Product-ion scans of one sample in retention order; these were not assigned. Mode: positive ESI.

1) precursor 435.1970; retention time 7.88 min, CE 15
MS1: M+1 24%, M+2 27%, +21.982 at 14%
mz_values = [100.090, 103.021, 108.944, 119.017, 135.993, 140.034, 161.003, 174.137, 174.851, 199.014, 200.024, 219.812, 249.050, 259.164, 259.723, 260.178, 299.148, 305.064, 314.691, 321.101, 324.010, 334.774, 340.269, 341.758, 346.919, 348.154, 348.217, 349.166, 355.112, 389.045, 396.812, 419.286, 419.656, 428.998, 429.698, 435.199]
intensity_values = [310, 379, 583, 362, 379, 896, 362, 396, 396, 517, 707, 345, 362, 931, 500, 549, 379, 293, 466, 1000, 310, 345, 655, 535, 362, 535, 310, 362, 448, 362, 293, 569, 310, 535, 396, 1000]

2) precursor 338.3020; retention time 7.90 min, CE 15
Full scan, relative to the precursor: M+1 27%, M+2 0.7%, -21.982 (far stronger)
mz_values = [105.072, 105.100, 117.040, 134.106, 182.057, 185.100, 188.150, 204.038, 217.140, 217.991, 256.118, 260.155, 264.127, 266.104, 270.865]
intensity_values = [395, 349, 372, 442, 349, 1000, 720, 326, 512, 349, 721, 395, 372, 349, 698]

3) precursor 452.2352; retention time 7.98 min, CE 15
mz_values = [125.002, 140.068, 181.101, 182.995, 188.034, 207.121, 212.214, 216.021, 248.987, 277.214, 280.909, 289.180, 319.260, 357.792, 386.186, 413.264, 417.971]
intensity_values = [214, 343, 500, 200, 343, 271, 243, 371, 214, 329, 343, 214, 271, 371, 271, 1000, 329]

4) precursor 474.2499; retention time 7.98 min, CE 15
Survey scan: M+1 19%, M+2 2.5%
mz_values = [153.067, 164.931, 179.036, 227.802, 232.152, 253.019, 287.156, 288.212, 298.168, 322.261, 329.232, 342.199, 343.116, 363.020, 364.245, 373.752, 376.720, 393.133, 413.159, 455.167, 457.280]
intensity_values = [396, 521, 542, 417, 354, 312, 854, 396, 292, 479, 333, 458, 438, 1000, 292, 583, 312, 396, 396, 292, 500]

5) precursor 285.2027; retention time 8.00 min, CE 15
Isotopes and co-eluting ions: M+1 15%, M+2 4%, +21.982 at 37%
mz_values = [108.015, 110.075, 122.894, 127.895, 127.945, 135.112, 142.049, 144.993, 153.032, 158.895, 159.947, 160.021, 168.141, 182.126, 184.894, 186.908, 189.013, 192.096, 192.156, 199.847, 205.850, 208.040, 209.997, 228.994, 235.782, 239.744, 241.154, 247.732, 250.718, 257.278, 258.144, 264.253, 264.826, 269.240, 274.270, 285.202]
intensity_values = [292, 202, 336, 348, 303, 506, 259, 247, 416, 405, 292, 221, 211, 326, 360, 416, 259, 270, 315, 1000, 214, 281, 236, 202, 270, 416, 382, 214, 236, 393, 281, 360, 236, 382, 236, 921]

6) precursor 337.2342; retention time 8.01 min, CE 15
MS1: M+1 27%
mz_values = [117.069, 134.066, 140.897, 143.087, 144.093, 156.959, 159.092, 172.115, 183.115, 206.118, 211.031, 215.856, 234.226, 237.206, 280.151, 293.227, 309.337, 321.262, 325.223, 337.230, 337.238]
intensity_values = [294, 585, 314, 451, 313, 294, 588, 392, 706, 447, 333, 627, 1000, 490, 314, 510, 471, 431, 490, 392, 353]

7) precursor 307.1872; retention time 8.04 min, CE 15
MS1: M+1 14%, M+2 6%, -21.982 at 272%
mz_values = [118.882, 122.092, 169.099, 183.056, 185.101, 209.875, 229.014, 273.161, 290.176, 307.184]
intensity_values = [390, 256, 207, 376, 792, 1000, 342, 244, 219, 195]

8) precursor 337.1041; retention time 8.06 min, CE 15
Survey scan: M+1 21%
mz_values = [105.022, 113.950, 114.105, 118.922, 123.106, 135.989, 141.028, 143.043, 145.081, 159.117, 176.884, 178.153, 182.881, 182.963, 185.789, 188.810, 196.102, 196.240, 204.771, 217.023, 225.875, 254.122, 254.927, 259.773, 268.338, 289.206, 305.138, 309.887, 315.252, 316.684, 317.992, 318.132, 320.319, 325.152, 329.117, 337.104]
intensity_values = [140, 193, 199, 164, 304, 228, 129, 246, 146, 135, 181, 135, 129, 228, 158, 140, 164, 152, 135, 281, 152, 158, 170, 134, 234, 1000, 216, 298, 140, 152, 135, 181, 205, 146, 170, 684]

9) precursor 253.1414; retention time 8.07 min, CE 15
mz_values = [104.995, 112.914, 117.072, 119.047, 119.087, 127.054, 131.082, 132.059, 135.118, 140.062, 145.104, 147.118, 148.038, 165.038, 167.088, 169.178, 182.100, 182.902, 185.132, 201.162, 219.828, 224.081, 240.189]
intensity_values = [413, 869, 526, 368, 1000, 658, 921, 443, 579, 842, 368, 816, 579, 467, 421, 526, 447, 500, 521, 605, 500, 395, 605]

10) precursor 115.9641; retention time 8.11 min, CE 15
mz_values = [103.058]
intensity_values = [1000]

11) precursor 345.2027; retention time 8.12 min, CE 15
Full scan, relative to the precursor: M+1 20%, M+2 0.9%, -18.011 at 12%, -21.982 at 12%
mz_values = [144.090, 192.090, 216.138, 232.071, 262.796, 304.153, 307.157, 327.217]
intensity_values = [727, 485, 424, 606, 849, 455, 1000, 485]

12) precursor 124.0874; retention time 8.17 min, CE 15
mz_values = [109.025]
intensity_values = [1000]

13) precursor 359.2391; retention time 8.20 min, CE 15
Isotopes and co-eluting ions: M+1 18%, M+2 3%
mz_values = [100.854, 113.137, 123.140, 136.149, 148.087, 159.810, 160.089, 163.993, 184.831, 192.872, 199.131, 200.936, 206.192, 207.839, 213.793, 217.851, 223.949, 228.981, 237.168, 238.135, 256.126, 265.037, 269.718, 287.141, 292.921, 298.003, 298.985, 301.292, 314.699, 323.668, 335.090, 342.105, 346.871, 351.719, 351.902, 359.239]
intensity_values = [13, 13, 11, 8, 7, 7, 8, 11, 11, 7, 8, 10, 18, 8, 7, 11, 8, 11, 10, 7, 8, 9, 8, 9, 14, 7, 8, 12, 8, 7, 9, 11, 9, 10, 12, 1000]

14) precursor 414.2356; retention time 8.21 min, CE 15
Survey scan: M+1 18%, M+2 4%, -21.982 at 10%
mz_values = [112.959, 130.068, 137.058, 150.966, 171.061, 173.132, 194.959, 204.027, 209.852, 214.248, 229.047, 233.157, 246.196, 247.090, 251.276, 272.106, 283.800, 283.876, 291.712, 315.130, 341.219, 363.863, 368.266, 375.842, 379.372, 396.224, 397.299, 414.238]
intensity_values = [732, 768, 405, 411, 447, 482, 518, 518, 268, 268, 606, 428, 625, 339, 286, 393, 303, 536, 286, 322, 1000, 875, 339, 286, 339, 464, 322, 303]

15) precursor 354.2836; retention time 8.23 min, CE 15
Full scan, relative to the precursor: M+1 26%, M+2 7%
mz_values = [107.088, 119.083, 121.115, 162.932, 166.984, 171.007, 230.154, 239.108, 247.109, 262.246, 297.766, 306.734, 338.340, 347.009]
intensity_values = [750, 812, 500, 562, 500, 557, 812, 562, 688, 1000, 594, 625, 625, 812]

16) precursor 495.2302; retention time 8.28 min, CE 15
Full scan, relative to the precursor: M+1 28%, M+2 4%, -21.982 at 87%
mz_values = [104.993, 110.882, 155.196, 161.128, 165.134, 171.177, 175.863, 221.012, 221.172, 223.859, 252.082, 279.168, 280.879, 296.020, 314.389, 347.387, 375.044, 380.073, 407.999, 408.185, 412.742, 422.025, 441.114, 445.901, 455.439, 462.240, 464.806, 465.451, 465.749, 473.325, 477.209, 477.223, 484.564, 487.780, 491.771, 495.228]
intensity_values = [16, 17, 16, 16, 22, 18, 16, 18, 17, 18, 18, 17, 18, 16, 16, 28, 22, 17, 19, 38, 17, 19, 20, 16, 21, 33, 17, 29, 17, 25, 20, 22, 19, 22, 25, 1000]

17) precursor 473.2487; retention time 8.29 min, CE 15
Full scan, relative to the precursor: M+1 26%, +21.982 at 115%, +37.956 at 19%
mz_values = [110.989, 119.086, 182.014, 187.148, 190.044, 199.017, 199.022, 215.175, 234.290, 269.771, 284.011, 286.197, 288.024, 300.157, 319.202, 327.141, 349.127, 356.813, 364.037, 366.158, 371.221, 379.209, 387.713, 399.694, 406.308, 411.694, 420.269, 421.289, 421.876, 435.222, 437.948, 461.038, 461.317, 470.269]
intensity_values = [524, 905, 452, 524, 666, 454, 729, 524, 690, 333, 333, 524, 524, 476, 405, 476, 333, 666, 381, 333, 452, 524, 571, 333, 333, 547, 595, 357, 452, 524, 333, 619, 595, 1000]

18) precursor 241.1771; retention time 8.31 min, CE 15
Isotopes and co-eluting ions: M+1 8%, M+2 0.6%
mz_values = [104.990, 118.974, 181.100, 185.132, 226.063, 228.882]
intensity_values = [259, 1000, 500, 367, 278, 407]

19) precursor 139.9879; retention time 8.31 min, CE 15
mz_values = [137.460]
intensity_values = [1000]

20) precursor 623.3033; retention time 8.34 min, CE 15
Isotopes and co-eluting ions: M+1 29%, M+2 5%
mz_values = [104.975, 105.854, 114.039, 167.893, 183.159, 188.870, 232.970, 236.911, 237.748, 266.236, 304.156, 304.896, 305.981, 315.140, 330.914, 340.051, 371.046, 407.166, 415.147, 417.961, 426.787, 427.401, 429.368, 434.110, 449.892, 455.332, 463.221, 513.082, 513.356, 517.061, 529.217, 551.243, 557.717, 560.639, 579.321, 623.299]
intensity_values = [82, 62, 84, 52, 51, 236, 45, 65, 44, 49, 64, 73, 43, 45, 56, 55, 56, 60, 103, 44, 56, 50, 51, 50, 245, 44, 73, 44, 45, 49, 81, 69, 57, 49, 52, 1000]

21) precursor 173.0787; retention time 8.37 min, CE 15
mz_values = [118.085, 132.053, 145.075, 159.090]
intensity_values = [485, 636, 1000, 849]

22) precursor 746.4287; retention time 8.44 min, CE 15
mz_values = [140.071, 155.069, 169.133, 228.210, 230.027, 266.702, 338.846, 345.827, 372.722, 401.672, 444.771, 452.808, 495.183, 496.069, 541.638, 556.608, 599.145, 602.636, 609.358, 612.897, 623.746, 653.006, 669.995, 679.611, 682.544, 688.021, 693.081, 693.978, 701.412, 704.361, 707.323, 713.422, 724.750, 729.296, 737.871, 746.427]
intensity_values = [38, 41, 30, 32, 47, 32, 73, 41, 41, 45, 56, 32, 53, 49, 60, 60, 41, 30, 58, 49, 32, 36, 77, 70, 73, 32, 96, 32, 64, 45, 38, 60, 43, 38, 53, 1000]

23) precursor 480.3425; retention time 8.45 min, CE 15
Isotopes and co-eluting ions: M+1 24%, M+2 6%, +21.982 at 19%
mz_values = [104.107, 105.103, 105.114, 120.989, 125.000, 135.108, 160.852, 166.062, 167.064, 181.026, 184.071, 184.077, 184.891, 185.079, 240.099, 243.829, 330.180, 332.700, 378.267, 397.706, 419.191, 420.185, 421.205, 421.215, 480.342]
intensity_values = [1000, 27, 26, 25, 323, 32, 40, 86, 47, 43, 573, 182, 50, 30, 50, 81, 22, 26, 37, 46, 114, 53, 24, 32, 486]

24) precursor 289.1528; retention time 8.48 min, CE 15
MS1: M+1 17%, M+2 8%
mz_values = [105.955, 106.076, 116.072, 116.879, 129.065, 144.981, 159.115, 217.086, 229.201, 248.164, 262.889, 272.204, 273.201, 280.795, 287.059, 289.156]
intensity_values = [660, 440, 400, 460, 453, 459, 360, 380, 840, 320, 440, 460, 1000, 580, 480, 300]

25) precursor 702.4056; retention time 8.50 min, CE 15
mz_values = [102.067, 104.041, 128.951, 168.987, 181.051, 226.942, 262.864, 285.268, 300.904, 378.786, 402.484, 404.226, 409.815, 437.230, 440.871, 444.355, 451.403, 454.675, 481.586, 496.663, 502.324, 511.328, 511.449, 518.384, 521.261, 531.987, 571.201, 608.403, 636.367, 660.278, 667.312, 682.294, 691.256, 691.808, 696.289, 702.397]
intensity_values = [137, 82, 48, 52, 72, 58, 60, 58, 38, 38, 1000, 38, 40, 40, 92, 86, 50, 44, 40, 58, 42, 62, 66, 48, 139, 62, 62, 62, 56, 135, 80, 40, 62, 48, 54, 884]

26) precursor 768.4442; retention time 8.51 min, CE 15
mz_values = [173.027, 185.044, 194.037, 300.215, 324.019, 362.929, 367.135, 382.846, 387.167, 393.075, 410.245, 412.851, 424.266, 437.303, 440.962, 452.968, 471.995, 481.237, 499.164, 512.767, 527.189, 543.162, 546.205, 546.777, 548.271, 565.745, 595.950, 633.371, 662.204, 674.682, 677.697, 686.999, 688.793, 724.915, 732.492, 755.428]
intensity_values = [432, 405, 1000, 514, 405, 459, 568, 432, 784, 541, 703, 622, 459, 486, 730, 459, 514, 459, 486, 622, 486, 622, 568, 432, 973, 568, 757, 432, 514, 541, 622, 946, 459, 432, 459, 595]

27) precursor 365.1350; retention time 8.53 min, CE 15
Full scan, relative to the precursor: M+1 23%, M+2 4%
mz_values = [102.125, 118.056, 133.018, 136.045, 148.064, 156.048, 163.047, 164.900, 176.010, 183.787, 234.845, 238.146, 250.897, 259.889, 261.238, 272.073, 278.237, 283.059, 285.946, 286.045, 289.958, 292.222, 294.883, 299.305, 304.215, 304.846, 312.041, 324.317, 328.750, 329.731, 335.724, 347.265, 353.325, 355.915, 358.801, 365.137]
intensity_values = [523, 431, 569, 431, 523, 476, 554, 677, 539, 631, 539, 523, 631, 477, 723, 584, 631, 431, 508, 477, 569, 815, 569, 831, 646, 846, 431, 553, 446, 415, 692, 431, 1000, 446, 569, 554]

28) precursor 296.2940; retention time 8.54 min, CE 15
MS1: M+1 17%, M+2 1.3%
mz_values = [115.055, 115.964, 117.967, 119.058, 121.055, 134.020, 164.171, 184.886, 185.136, 196.113, 214.168, 236.113, 238.167, 239.067, 254.139, 258.815, 281.106, 296.297]
intensity_values = [428, 571, 743, 1000, 428, 486, 400, 571, 486, 829, 571, 571, 486, 971, 714, 484, 743, 413]

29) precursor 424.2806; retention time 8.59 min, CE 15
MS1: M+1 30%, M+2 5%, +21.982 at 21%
mz_values = [124.975, 135.004, 154.981, 164.933, 254.993, 300.797, 308.291, 328.847, 366.110, 383.183, 385.185, 386.182, 401.028, 407.219]
intensity_values = [175, 193, 123, 562, 158, 140, 1000, 193, 123, 140, 342, 228, 167, 342]

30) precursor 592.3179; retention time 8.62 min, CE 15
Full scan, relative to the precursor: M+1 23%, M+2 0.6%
mz_values = [120.006, 145.081, 248.751, 262.892, 328.866, 333.900, 358.778, 363.150, 365.140, 374.291, 386.775, 395.254, 397.003, 407.933, 410.274, 420.503, 422.302, 437.232, 439.364, 452.059, 456.368, 462.714, 479.726, 479.881, 506.344, 507.256, 544.550, 544.669, 555.635, 565.492, 567.764, 571.296, 574.549, 582.329, 582.547, 592.316]
intensity_values = [50, 50, 49, 38, 38, 40, 49, 37, 37, 40, 35, 42, 45, 59, 87, 70, 45, 49, 45, 64, 47, 50, 45, 37, 75, 42, 63, 56, 59, 54, 44, 37, 87, 75, 40, 1000]

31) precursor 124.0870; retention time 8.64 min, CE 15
mz_values = [124.084, 124.088]
intensity_values = [221, 1000]

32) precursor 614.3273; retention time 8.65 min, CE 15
mz_values = [173.008, 176.907, 185.137, 192.973, 205.021, 216.921, 220.749, 222.906, 234.122, 242.855, 257.177, 273.889, 313.168, 319.953, 336.340, 357.154, 382.776, 382.929, 387.046, 393.876, 404.752, 420.319, 439.051, 440.322, 470.168, 483.752, 488.245, 500.422, 530.324, 538.773, 541.175, 567.266, 568.269, 575.284]
intensity_values = [317, 381, 429, 222, 651, 254, 381, 317, 444, 444, 254, 238, 397, 302, 444, 619, 302, 540, 286, 270, 333, 413, 365, 222, 635, 302, 444, 270, 492, 317, 270, 238, 1000, 619]

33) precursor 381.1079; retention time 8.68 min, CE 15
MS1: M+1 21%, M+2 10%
mz_values = [123.996, 131.051, 142.937, 145.066, 152.987, 169.100, 186.909, 193.029, 222.818, 231.245, 266.840, 289.079, 295.151, 309.896, 316.049, 316.200, 326.836, 333.397, 347.670, 362.385]
intensity_values = [358, 1000, 415, 283, 321, 340, 302, 453, 434, 528, 566, 302, 302, 321, 623, 642, 340, 283, 660, 490]

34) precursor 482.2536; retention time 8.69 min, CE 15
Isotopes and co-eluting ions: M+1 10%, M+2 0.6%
mz_values = [149.108, 176.986, 176.991, 181.043, 186.042, 186.910, 198.958, 241.189, 272.228, 297.901, 308.756, 329.768, 339.215, 341.772, 345.848, 423.210, 424.069, 435.221, 441.229, 441.241, 441.260, 442.230, 442.239, 442.247, 443.248, 448.941, 467.354, 482.249]
intensity_values = [275, 145, 370, 252, 172, 229, 320, 183, 229, 194, 172, 229, 263, 229, 240, 172, 160, 160, 582, 1000, 263, 387, 448, 263, 160, 229, 172, 641]

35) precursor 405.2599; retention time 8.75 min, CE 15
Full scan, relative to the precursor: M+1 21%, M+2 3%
mz_values = [293.136, 405.260]
intensity_values = [20, 1000]

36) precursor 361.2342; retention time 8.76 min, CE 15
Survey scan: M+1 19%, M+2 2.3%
mz_values = [140.017, 164.927, 184.886, 203.050, 239.216, 249.111, 262.983, 276.254, 280.753, 284.769, 291.164, 298.849, 300.128, 305.282, 306.706, 306.784, 314.126, 317.802, 336.213, 348.256, 351.098, 354.820, 361.235]
intensity_values = [8, 6, 5, 5, 5, 11, 5, 5, 8, 7, 28, 6, 8, 11, 8, 6, 7, 11, 10, 8, 6, 5, 1000]

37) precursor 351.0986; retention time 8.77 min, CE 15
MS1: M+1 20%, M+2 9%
mz_values = [104.993, 109.099, 113.041, 115.095, 115.098, 119.085, 161.097, 164.873, 171.147, 173.073, 207.133, 226.157, 241.008, 311.202, 325.130, 333.224]
intensity_values = [319, 481, 383, 620, 274, 873, 319, 1000, 596, 468, 319, 809, 724, 617, 468, 404]

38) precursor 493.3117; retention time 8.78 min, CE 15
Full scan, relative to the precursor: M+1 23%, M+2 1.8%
mz_values = [106.951, 119.881, 120.998, 137.134, 184.076, 184.890, 210.019, 216.834, 227.199, 229.945, 231.948, 256.264, 303.152, 304.853, 322.299, 327.683, 353.782, 359.682, 364.276, 365.149, 367.123, 367.215, 381.367, 392.721, 394.213, 395.843, 397.705, 404.988, 405.382, 437.286, 439.166, 452.211, 459.474, 493.314]
intensity_values = [247, 296, 247, 259, 1000, 185, 346, 358, 309, 208, 481, 271, 284, 346, 173, 235, 185, 210, 321, 222, 284, 284, 259, 185, 383, 185, 370, 284, 222, 235, 309, 358, 321, 756]

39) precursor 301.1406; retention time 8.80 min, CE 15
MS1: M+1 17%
mz_values = [105.134, 117.142, 129.941, 130.028, 133.989, 136.046, 147.967, 152.019, 153.908, 160.808, 179.060, 188.133, 189.178, 190.946, 194.003, 203.906, 218.130, 237.890, 252.720, 253.256, 255.158, 259.107, 262.046, 262.103, 270.778, 279.263, 282.231, 284.783, 287.763, 291.309, 292.110, 292.289, 293.226, 297.770, 297.817, 298.185]
intensity_values = [528, 319, 417, 708, 778, 306, 458, 306, 486, 389, 542, 361, 361, 319, 292, 292, 569, 500, 734, 625, 389, 333, 708, 375, 375, 736, 375, 611, 1000, 333, 417, 569, 472, 472, 528, 361]

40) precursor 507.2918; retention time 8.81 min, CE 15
mz_values = [104.108, 119.020, 143.039, 143.125, 175.031, 180.905, 184.077, 185.891, 192.077, 218.846, 226.017, 283.260, 295.257, 317.158, 344.855, 347.168, 361.172, 381.797, 389.786, 409.113, 423.158, 424.141, 424.691, 429.057, 439.175, 440.779, 449.327, 450.018, 460.139, 462.759, 467.252, 468.948, 479.880, 491.267, 502.809, 507.293]
intensity_values = [267, 339, 226, 216, 164, 185, 193, 164, 215, 164, 328, 164, 277, 452, 411, 287, 195, 318, 646, 164, 277, 298, 308, 267, 308, 257, 236, 205, 277, 267, 349, 452, 585, 175, 359, 1000]

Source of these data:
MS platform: Waters SYNAPT G2-S
